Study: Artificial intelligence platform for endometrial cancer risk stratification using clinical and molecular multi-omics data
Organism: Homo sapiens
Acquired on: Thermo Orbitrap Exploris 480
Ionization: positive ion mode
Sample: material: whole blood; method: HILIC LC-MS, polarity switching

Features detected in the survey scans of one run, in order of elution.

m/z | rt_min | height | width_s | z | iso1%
850.251 | 0.48 | 1.5e6 | 3 | 1 | 79
430.089 | 0.48 | 1.5e6 | 4 | - | -
639.497 | 0.48 | 1.5e6 | 3 | - | -
665.512 | 0.48 | 1.4e6 | 3 | - | -
682.541 | 0.48 | 1.4e6 | 3 | - | -
359.028 | 0.48 | 1.4e6 | 3 | - | -
512.415 | 0.48 | 1.2e6 | 3 | - | -
537.165 | 0.48 | 1.2e6 | 3 | - | -
308.026 | 0.48 | 1.2e6 | 3 | - | -
259.170 | 0.48 | 1.2e6 | 7 | - | -
631.494 | 0.48 | 1.1e6 | 3 | - | -
589.483 | 0.48 | 1.0e6 | 3 | - | -
610.183 | 0.48 | 1.0e6 | 3 | - | -
685.435 | 0.48 | 1.0e6 | 3 | 1 | 51
601.518 | 0.48 | 1.0e6 | 3 | 1 | 54
597.487 | 0.48 | 8.7e5 | 3 | - | -
701.409 | 0.48 | 8.3e5 | 3 | - | -
634.541 | 0.48 | 7.6e5 | 3 | - | -
538.163 | 0.48 | 7.5e5 | 3 | - | -
383.141 | 0.48 | 7.4e5 | 3 | - | -
667.527 | 0.48 | 7.3e5 | 3 | - | -
431.087 | 0.48 | 6.5e5 | 3 | - | -
313.274 | 0.48 | 6.2e5 | 5 | - | -
361.273 | 0.48 | 5.5e5 | 3 | - | -
575.502 | 0.48 | 5.3e5 | 3 | - | -
345.209 | 0.49 | 5.8e6 | 3 | 1 | 18
604.497 | 0.49 | 3.6e6 | 3 | - | -
569.363 | 0.49 | 3.6e6 | 3 | 1 | 36
223.064 | 0.49 | 3.6e6 | 3 | - | -
534.407 | 0.49 | 3.4e6 | 3 | - | -
303.218 | 0.49 | 3.4e6 | 3 | - | -
566.438 | 0.49 | 3.3e6 | 3 | - | -
299.062 | 0.49 | 3.3e6 | 5 | - | -
363.268 | 0.49 | 2.9e6 | 3 | - | -
429.089 | 0.49 | 2.6e6 | 3 | - | -
203.143 | 0.49 | 2.5e6 | 5 | - | -
445.120 | 0.49 | 2.4e6 | 3 | 1 | 48
548.401 | 0.49 | 2.3e6 | 4 | - | -
248.059 | 0.49 | 2.3e6 | 3 | - | -
417.255 | 0.49 | 2.1e6 | 3 | - | -
391.284 | 0.49 | 2.0e6 | 3 | - | -
628.195 | 0.49 | 2.0e6 | 3 | - | -
203.080 | 0.49 | 1.7e6 | 2 | - | -
339.289 | 0.49 | 1.6e6 | 4 | - | -
603.429 | 0.49 | 1.5e6 | 3 | - | -
392.389 | 0.49 | 1.3e6 | 3 | - | -
463.377 | 0.49 | 1.2e6 | 3 | - | -
416.365 | 0.49 | 1.1e6 | 3 | - | -
225.043 | 0.49 | 9.1e5 | 3 | - | -
273.188 | 0.49 | 8.9e5 | 3 | - | -
517.392 | 0.49 | 8.2e5 | 3 | - | -
363.220 | 0.49 | 7.3e5 | 3 | - | -
656.526 | 0.49 | 5.3e5 | 3 | - | -
570.441 | 0.50 | 5.4e6 | 3 | - | -
450.300 | 0.50 | 5.0e6 | 3 | 1 | 40
581.398 | 0.50 | 3.8e6 | 4 | 1 | 60
570.309 | 0.50 | 3.6e6 | 3 | 1 | 32
571.447 | 0.50 | 3.4e6 | 3 | - | -
351.323 | 0.50 | 3.0e6 | 3 | - | -
165.091 | 0.50 | 2.9e6 | 3 | - | -
447.382 | 0.50 | 2.9e6 | 3 | 1 | 35
428.363 | 0.50 | 2.5e6 | 3 | - | -
547.394 | 0.50 | 2.5e6 | 4 | - | -
434.269 | 0.50 | 2.4e6 | 4 | - | -
710.368 | 0.50 | 2.1e6 | 3 | - | -
351.206 | 0.50 | 1.9e6 | 3 | - | -
599.409 | 0.50 | 1.8e6 | 4 | 1 | 55
312.326 | 0.50 | 1.8e6 | 4 | - | -
510.376 | 0.50 | 1.7e6 | 3 | - | -
361.252 | 0.50 | 1.5e6 | 5 | - | -
529.392 | 0.50 | 1.4e6 | 4 | - | -
383.330 | 0.50 | 1.4e6 | 4 | - | -
285.221 | 0.50 | 1.3e6 | 3 | - | -
427.299 | 0.50 | 1.3e6 | 3 | - | -
563.388 | 0.50 | 1.2e6 | 3 | - | -
283.206 | 0.50 | 1.1e6 | 3 | - | -
197.132 | 0.50 | 1.1e6 | 3 | - | -
169.170 | 0.50 | 9.9e5 | 5 | - | -
183.117 | 0.50 | 9.7e5 | 3 | - | -
165.070 | 0.50 | 9.7e5 | 4 | - | -
326.341 | 0.50 | 9.3e5 | 5 | - | -
419.352 | 0.50 | 9.2e5 | 3 | - | -
169.101 | 0.50 | 9.2e5 | 4 | - | -
349.252 | 0.50 | 8.7e5 | 3 | - | -
179.085 | 0.50 | 5.7e5 | 4 | - | -
185.132 | 0.50 | 5.0e5 | 4 | - | -
392.254 | 0.51 | 4.8e6 | 3 | - | -
433.177 | 0.51 | 4.4e6 | 3 | - | -
444.383 | 0.51 | 3.4e6 | 3 | - | -
427.357 | 0.51 | 2.7e6 | 4 | - | -
414.215 | 0.51 | 2.7e6 | 2 | - | -
98.984 | 0.51 | 2.1e6 | 3 | - | -
269.227 | 0.51 | 1.7e6 | 3 | - | -
201.164 | 0.51 | 1.4e6 | 3 | - | -
308.197 | 0.51 | 1.4e6 | 3 | - | -
205.122 | 0.51 | 1.0e6 | 5 | - | -
443.352 | 0.51 | 1.0e6 | 4 | - | -
385.274 | 0.51 | 9.8e5 | 5 | - | -
159.117 | 0.51 | 8.1e5 | 7 | - | -
116.053 | 0.51 | 7.3e5 | 5 | - | -
195.117 | 0.51 | 5.6e5 | 5 | - | -
199.148 | 0.51 | 5.4e5 | 8 | - | -
368.316 | 0.52 | 6.2e6 | 4 | 1 | 21
107.086 | 0.52 | 6.1e6 | 5 | - | -
93.070 | 0.52 | 5.8e6 | 3 | - | -
118.065 | 0.52 | 5.7e6 | 4 | - | -
147.117 | 0.52 | 5.0e6 | 3 | - | -
180.175 | 0.52 | 4.4e6 | 5 | - | -
149.132 | 0.52 | 4.4e6 | 3 | - | -
224.165 | 0.52 | 4.3e6 | 3 | - | -
292.202 | 0.52 | 4.3e6 | 3 | - | -
214.180 | 0.52 | 4.2e6 | 3 | - | -
121.101 | 0.52 | 4.2e6 | 4 | - | -
105.070 | 0.52 | 4.2e6 | 4 | - | -
254.212 | 0.52 | 4.1e6 | 3 | - | -
364.342 | 0.52 | 4.1e6 | 3 | 1 | 27
189.127 | 0.52 | 3.8e6 | 3 | - | -
227.212 | 0.52 | 3.8e6 | 4 | - | -
83.086 | 0.52 | 3.7e6 | 3 | - | -
123.117 | 0.52 | 3.6e6 | 3 | - | -
267.207 | 0.52 | 3.5e6 | 3 | - | -
97.065 | 0.52 | 3.4e6 | 3 | - | -
227.164 | 0.52 | 3.4e6 | 3 | - | -
256.227 | 0.52 | 3.3e6 | 3 | - | -
133.101 | 0.52 | 3.2e6 | 4 | - | -
401.341 | 0.52 | 3.1e6 | 3 | - | -
79.054 | 0.52 | 3.0e6 | 3 | - | -
207.138 | 0.52 | 2.9e6 | 3 | - | -
394.270 | 0.52 | 2.8e6 | 2 | - | -
229.180 | 0.52 | 2.8e6 | 3 | - | -
171.117 | 0.52 | 2.6e6 | 4 | - | -
325.285 | 0.52 | 2.5e6 | 3 | - | -
111.080 | 0.52 | 2.3e6 | 3 | - | -
237.185 | 0.52 | 2.2e6 | 3 | - | -
242.175 | 0.52 | 2.2e6 | 3 | - | -
272.222 | 0.52 | 2.2e6 | 3 | - | -
341.266 | 0.52 | 2.2e6 | 2 | - | -
161.132 | 0.52 | 2.1e6 | 4 | - | -
485.289 | 0.52 | 2.1e6 | 3 | - | -
170.154 | 0.52 | 2.1e6 | 3 | - | -
97.101 | 0.52 | 2.0e6 | 3 | - | -
293.186 | 0.52 | 2.0e6 | 2 | - | -
128.107 | 0.52 | 2.0e6 | 3 | - | -
424.282 | 0.52 | 1.8e6 | 3 | - | -
250.178 | 0.52 | 1.7e6 | 4 | - | -
284.128 | 0.52 | 1.7e6 | 2 | - | -
145.101 | 0.52 | 1.7e6 | 4 | - | -
597.393 | 0.52 | 1.6e6 | 4 | 1 | 61
117.070 | 0.52 | 1.6e6 | 3 | - | -
340.321 | 0.52 | 1.5e6 | 3 | - | -
147.080 | 0.52 | 1.5e6 | 5 | - | -
165.127 | 0.52 | 1.3e6 | 7 | - | -
165.164 | 0.52 | 1.3e6 | 3 | - | -
403.281 | 0.52 | 1.3e6 | 3 | - | -
99.081 | 0.52 | 1.2e6 | 4 | - | -
137.096 | 0.52 | 1.2e6 | 5 | - | -
227.070 | 0.52 | 1.2e6 | 4 | - | -
85.065 | 0.52 | 1.1e6 | 3 | - | -
601.423 | 0.52 | 1.1e6 | 5 | - | -
266.173 | 0.52 | 1.1e6 | 3 | - | -
109.065 | 0.52 | 1.0e6 | 4 | - | -
125.096 | 0.52 | 1.0e6 | 6 | - | -
203.067 | 0.52 | 9.7e5 | 5 | - | -
301.216 | 0.52 | 8.5e5 | 3 | - | -
123.080 | 0.52 | 8.3e5 | 12 | - | -
103.131 | 0.52 | 7.9e5 | 34 | - | -
623.310 | 0.52 | 7.4e5 | 3 | - | -
187.148 | 0.52 | 6.7e5 | 5 | - | -
88.076 | 0.52 | 6.5e5 | 5 | - | -
333.206 | 0.52 | 6.4e5 | 7 | - | -
158.154 | 0.54 | 5.3e6 | 3 | - | -
395.363 | 0.54 | 4.5e6 | 3 | 1 | 20
151.096 | 0.54 | 4.2e6 | 3 | - | -
394.352 | 0.54 | 3.9e6 | 3 | - | -
333.300 | 0.54 | 3.1e6 | 3 | - | -
530.347 | 0.54 | 2.7e6 | 3 | - | -
350.305 | 0.54 | 2.5e6 | 5 | 1 | 31
436.399 | 0.54 | 2.4e6 | 3 | - | -
306.243 | 0.54 | 2.1e6 | 4 | - | -
135.117 | 0.54 | 1.9e6 | 4 | - | -
432.387 | 0.54 | 1.7e6 | 6 | - | -
284.295 | 0.54 | 1.7e6 | 3 | - | -
771.645 | 0.54 | 1.7e6 | 3 | - | -
476.364 | 0.54 | 1.6e6 | 4 | - | -
200.164 | 0.54 | 1.5e6 | 3 | - | -
114.091 | 0.54 | 1.5e6 | 4 | - | -
350.326 | 0.54 | 1.4e6 | 3 | - | -
184.076 | 0.54 | 1.3e6 | 3 | - | -
200.201 | 0.54 | 1.2e6 | 3 | - | -
149.096 | 0.54 | 1.1e6 | 3 | - | -
166.123 | 0.54 | 1.1e6 | 4 | - | -
83.049 | 0.54 | 1.1e6 | 5 | - | -
151.148 | 0.54 | 9.8e5 | 10 | - | -
142.123 | 0.54 | 8.9e5 | 3 | - | -
172.116 | 0.54 | 8.2e5 | 5 | - | -
307.299 | 0.54 | 7.6e5 | 5 | - | -
192.151 | 0.54 | 6.7e5 | 3 | - | -
256.264 | 0.55 | 3.2e6 | 3 | - | -
295.260 | 0.55 | 3.1e6 | 3 | - | -
195.123 | 0.55 | 3.1e6 | 3 | - | -
